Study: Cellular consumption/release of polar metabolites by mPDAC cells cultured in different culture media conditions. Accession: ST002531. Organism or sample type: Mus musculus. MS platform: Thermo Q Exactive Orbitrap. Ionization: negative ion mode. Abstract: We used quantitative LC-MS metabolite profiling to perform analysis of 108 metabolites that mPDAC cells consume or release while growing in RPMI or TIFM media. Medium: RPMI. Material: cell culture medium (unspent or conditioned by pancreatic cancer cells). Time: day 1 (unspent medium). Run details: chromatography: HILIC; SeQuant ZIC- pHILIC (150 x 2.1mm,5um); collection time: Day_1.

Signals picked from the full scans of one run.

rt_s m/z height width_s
112 797.637 2.2e5 19
113 781.670 3.2e5 23
113 396.281 2.3e5 22
115 357.304 7.2e6 16
115 401.294 2.3e6 15
115 886.713 1.0e6 19
115 311.298 6.0e5 19
115 722.606 5.5e5 12
115 783.685 3.7e5 19
115 741.613 3.4e5 9
115 331.278 3.4e5 20
115 321.213 2.4e5 9
116 283.266 8.5e7 17
116 393.281 2.9e6 20
116 723.603 1.6e6 14
116 293.181 1.6e6 15
116 375.315 8.6e5 17
116 269.250 6.6e5 16
116 339.203 4.1e5 17
116 457.229 3.4e5 7
116 299.311 3.0e5 21
116 309.176 2.9e5 12
116 684.554 2.7e5 12
116 303.235 2.5e5 16
117 695.572 3.2e6 15
117 347.283 1.9e6 19
117 713.582 1.1e6 14
117 356.283 1.0e6 15
117 685.551 1.0e6 14
117 687.585 7.7e5 10
117 420.300 6.1e5 20
117 659.553 6.1e5 14
117 715.616 3.6e5 15
117 159.525 3.3e5 17
117 70.818 2.6e5 17
117 395.247 2.3e5 10
118 255.235 1.7e8 19
118 329.272 1.1e7 19
118 265.150 7.6e6 12
118 373.262 2.7e6 20
118 325.187 2.7e6 16
118 667.539 2.2e6 15
118 311.171 1.4e6 16
118 372.278 1.1e6 15
118 436.248 9.3e5 15
118 273.129 5.8e5 13
118 384.315 5.7e5 13
118 400.310 5.7e5 12
118 231.168 3.9e5 16
118 281.250 3.6e5 16
118 392.268 3.5e5 19
118 712.585 3.1e5 8
118 359.310 2.9e5 15
118 755.662 2.9e5 13
118 553.849 2.5e5 6
118 283.245 2.2e5 16
119 297.295 8.3e5 16
119 297.155 7.8e5 13
119 666.542 6.4e5 14
119 753.648 5.5e5 21
119 424.045 3.2e5 8
119 297.246 2.7e5 14
119 321.177 2.7e5 14
119 294.185 2.5e5 13
119 279.166 2.4e5 12
119 640.406 2.4e5 7
120 227.203 3.0e6 19
120 374.248 2.8e6 16
120 255.223 1.2e6 16
120 694.575 8.8e5 15
120 686.555 4.6e5 10
120 371.283 2.9e5 19
122 365.249 1.6e6 21
122 295.280 7.4e5 14
122 255.253 4.0e5 19
122 267.146 3.4e5 15
122 241.219 3.3e5 19
122 159.527 2.4e5 17
122 413.200 2.3e5 12
122 255.213 2.3e5 15
123 669.545 3.3e5 14
124 96.970 7.3e5 41
124 205.161 3.0e5 16
124 255.276 2.2e5 15
125 367.246 5.5e5 17
126 429.198 3.4e5 24
126 199.172 2.4e5 10
129 353.052 6.9e5 10
131 498.293 3.5e5 15
133 157.125 6.3e5 9
134 249.034 4.0e5 11
136 230.999 2.3e5 12
138 143.109 2.3e5 14
140 148.954 2.3e5 11
145 391.288 1.5e6 14
146 187.008 2.3e6 10
149 96.970 6.2e5 12
150 104.000 1.1e6 11
150 237.126 9.1e5 52
151 84.010 1.1e6 10
151 188.953 3.6e5 8
151 182.047 3.1e5 10
155 84.010 1.2e6 6
156 100.986 4.7e5 7
157 116.929 1.2e6 44
159 94.981 4.2e6 8
161 172.959 1.1e6 37
162 84.010 1.1e6 8
164 172.993 4.8e5 13
164 149.002 3.5e5 13
165 84.010 1.0e6 11
165 96.970 5.2e5 14
168 100.986 5.1e5 11
171 371.062 7.1e5 17
173 94.981 3.9e6 8
175 104.000 1.2e6 30
177 94.981 4.2e6 24
179 100.986 5.0e5 16
182 94.981 3.9e6 6
182 75.009 1.2e6 4
184 116.929 9.0e5 24
186 75.009 5.7e6 5
186 84.010 1.0e6 13
188 75.009 1.1e7 6
192 94.981 3.7e6 16
194 75.009 1.9e7 9
198 100.986 4.6e5 7
199 104.000 1.5e6 102
201 76.013 4.1e5 9
205 75.009 1.6e7 11
207 94.981 3.6e6 5
207 132.924 2.2e5 90
209 108.997 2.2e5 23
210 135.046 2.2e5 6
211 371.062 2.6e6 7
211 237.126 8.3e5 13
211 135.972 5.2e5 23
211 139.065 4.6e5 6
213 127.062 1.2e6 5
213 121.042 1.1e6 6
214 178.052 2.4e5 7
215 121.030 7.1e5 8
216 194.057 2.5e5 8
217 75.009 1.2e7 10
219 123.903 5.1e5 17
219 105.937 3.1e5 19
220 96.970 4.0e5 16
220 143.917 2.4e5 21
223 353.052 5.3e6 16
225 527.018 4.3e5 17
228 100.986 5.0e5 45
228 124.992 4.2e5 5
231 124.992 5.1e5 7
234 96.970 4.5e5 13
236 94.981 4.3e6 7
237 183.068 1.9e6 13
239 116.929 7.7e5 19
245 267.093 2.2e5 14
246 168.068 9.9e5 13
246 84.010 9.2e5 48
248 96.970 4.2e5 14
249 75.009 2.8e6 14
249 137.037 5.4e5 12
258 75.009 1.6e6 18
262 94.981 4.4e6 12
262 116.929 7.8e5 25
262 100.986 4.7e5 22
266 100.986 4.6e5 5
267 96.970 4.3e5 10
272 96.970 3.7e5 12
274 84.010 8.5e5 11
274 116.929 8.0e5 12
277 242.015 2.6e5 17
278 96.970 3.9e5 5
280 100.986 4.7e5 16
281 94.981 4.5e6 13
281 84.010 8.7e5 5
286 96.970 4.2e5 10
286 75.009 3.7e5 7
290 104.000 1.4e6 8
292 94.981 4.7e6 16
294 116.929 7.3e5 11
294 100.986 4.5e5 13
301 100.986 4.9e5 5
302 110.977 6.8e5 13
302 96.970 4.4e5 18
308 94.981 4.9e6 8
310 218.105 6.7e5 17
310 115.071 5.7e5 14
310 227.135 2.7e5 18
312 94.981 4.9e6 23
313 326.127 2.2e5 19
321 94.981 5.4e6 19
321 82.955 4.4e5 10
321 256.921 3.0e5 13
325 100.986 4.6e5 13
327 164.073 6.5e6 16
328 84.010 1.0e6 51
328 338.040 5.3e5 20
332 96.970 3.8e5 5
337 100.986 4.2e5 7
344 94.981 5.5e6 14
344 194.907 2.5e6 152
344 148.072 1.6e6 10
344 195.907 4.0e5 151
345 94.051 2.0e6 13
345 292.142 8.6e5 25
345 92.035 3.7e5 13
345 322.039 3.4e5 17
345 120.047 3.1e5 13
348 116.929 7.5e5 47
349 107.054 1.3e6 17
349 343.075 3.1e5 30
354 272.885 6.5e5 149
355 104.000 1.4e6 18
355 172.959 1.3e6 93
355 84.010 1.2e6 32
355 140.049 6.7e5 16
355 96.970 4.3e5 27
356 92.035 1.9e6 5
360 92.035 1.1e7 4
360 130.088 8.9e6 5
364 304.055 4.5e5 12
370 130.088 2.7e7 13
372 92.035 4.7e7 5
372 193.064 3.4e6 14
372 192.067 7.6e5 14
372 91.032 6.5e5 17
372 89.025 4.4e5 20
373 146.967 1.2e6 5
375 92.035 4.3e7 10
377 92.038 5.8e5 12
377 92.039 2.9e5 5
377 95.981 2.5e5 140
379 123.990 6.1e5 8
382 235.955 2.7e6 32
383 146.967 2.4e6 18
383 123.990 7.6e5 12
383 96.970 4.5e5 7
385 313.933 4.4e5 26
386 236.955 2.7e5 30
391 130.088 2.0e7 7
391 96.970 4.3e5 13
397 130.088 2.5e7 6
397 104.000 1.1e6 17
398 94.981 6.6e6 17
399 96.971 4.6e5 11
400 92.035 2.2e6 15
401 84.010 1.5e6 27
401 271.064 8.9e5 15
405 100.986 4.1e5 11
406 94.981 6.6e6 13
406 95.981 2.9e5 33
408 104.000 1.4e6 14
410 84.010 1.6e6 18
411 322.011 4.1e5 17
412 133.053 8.3e6 10
414 148.045 5.3e6 15
416 203.084 9.9e5 18
420 104.000 1.5e6 11
424 94.981 4.8e6 14
425 133.053 2.0e7 13
426 104.000 1.4e6 19
426 92.035 4.4e5 29
428 128.036 2.9e7 14
428 194.907 2.0e6 78
428 84.010 1.6e6 5
429 302.003 2.1e6 31
429 307.020 1.6e6 31
429 195.907 3.1e5 78
431 91.004 5.3e6 10
431 257.080 3.1e5 14
431 128.031 2.8e5 18
432 133.053 2.6e7 7
432 278.126 3.2e5 14
434 128.036 3.3e7 11
434 132.050 8.1e5 19
434 262.096 4.8e5 16
436 84.010 1.7e6 11
440 140.987 8.8e5 32
443 91.004 9.4e6 12
443 272.885 4.8e5 77
446 218.965 4.7e5 13
447 239.061 4.4e5 7
449 197.105 2.7e5 20
450 124.992 2.6e5 8
454 95.981 2.9e5 10
455 94.981 7.2e6 7
456 96.970 4.1e5 13
458 199.039 2.3e5 12
460 290.039 3.3e5 16
462 116.072 9.2e6 13
462 84.010 2.1e6 14
462 121.089 2.8e5 11
465 276.111 1.0e6 13
465 450.078 3.9e5 13
471 94.981 8.8e6 8
471 172.959 4.0e6 35
471 104.000 1.7e6 30
471 232.926 5.6e5 32
471 154.949 2.7e5 33
471 174.956 2.4e5 35
472 96.971 4.3e5 4
474 235.955 6.0e5 38
474 100.986 5.0e5 45
476 173.959 3.6e5 35
478 96.970 4.2e5 6
480 181.102 5.8e5 11
481 156.079 3.1e7 5
481 119.074 3.0e6 12
483 114.057 7.5e6 13
483 104.000 1.7e6 13
483 271.143 4.5e5 9
484 84.010 2.3e6 19
484 116.929 6.0e5 127
485 156.096 2.9e5 8
486 256.005 4.3e5 20
487 94.981 1.1e7 16
487 260.053 1.8e6 20
487 178.061 6.0e5 19
487 202.085 5.7e5 13
487 199.085 4.5e5 14
487 259.057 4.3e5 20
487 156.067 2.3e5 13
489 156.086 8.2e5 14
489 485.227 5.4e5 13
489 179.058 2.4e5 13
490 321.152 6.3e7 15
490 320.156 1.5e7 15
490 155.076 4.0e6 15
490 219.075 1.3e6 20
491 156.079 1.3e8 15
491 313.166 1.3e6 16
491 486.223 9.9e5 13
491 319.152 9.7e5 14
491 478.238 4.2e5 13
491 181.079 3.1e5 19
492 180.068 4.1e6 15
492 337.154 1.3e6 15
492 321.133 6.2e5 15
492 95.981 5.5e5 50
492 92.035 5.3e5 18
492 138.068 3.5e5 15
492 425.126 3.0e5 18
492 255.235 2.2e5 96
493 192.056 3.3e6 19
493 194.053 1.1e6 19
493 105.039 3.1e5 15
493 238.004 2.6e5 26
494 270.092 2.8e5 11
496 342.122 3.7e5 16
497 96.970 5.0e5 31
497 399.129 2.6e5 21
499 76.971 2.9e5 36
499 216.046 2.7e5 26
500 104.000 1.8e6 16
500 170.998 4.9e5 79
500 96.978 3.4e5 86
500 227.080 2.8e5 13
501 84.010 2.5e6 8
501 338.032 1.1e6 14
501 337.036 2.4e5 17
503 94.981 1.1e7 5
503 194.907 1.3e6 35
506 272.885 2.4e5 34
507 76.971 2.9e5 5
511 84.010 2.5e6 10
512 172.959 5.8e6 22
512 96.970 4.2e5 15
512 76.971 2.9e5 12
514 173.959 5.6e5 33
516 94.981 1.0e7 5
517 182.086 5.9e6 11
517 181.083 2.4e5 12
520 135.031 8.7e5 11
520 139.044 4.4e5 11
521 169.057 4.9e5 12
522 290.090 1.4e6 13
523 232.926 8.8e5 29
523 235.955 4.7e5 31
523 174.956 3.7e5 30
523 464.057 2.6e5 15
523 343.023 2.5e5 13
524 172.959 5.8e6 11
524 297.088 5.5e5 12
524 96.970 4.5e5 6
524 154.949 4.1e5 30
524 76.971 3.0e5 27
526 100.986 4.3e5 10
526 310.904 3.5e5 28
526 80.917 2.4e5 5
527 94.981 1.1e7 24
529 80.917 9.2e5 5
529 78.919 8.3e5 6
529 100.986 4.4e5 16
530 96.970 1.3e6 5
533 80.917 1.1e6 8
533 330.864 6.2e5 13
533 140.920 6.1e5 12
534 98.968 3.8e6 4
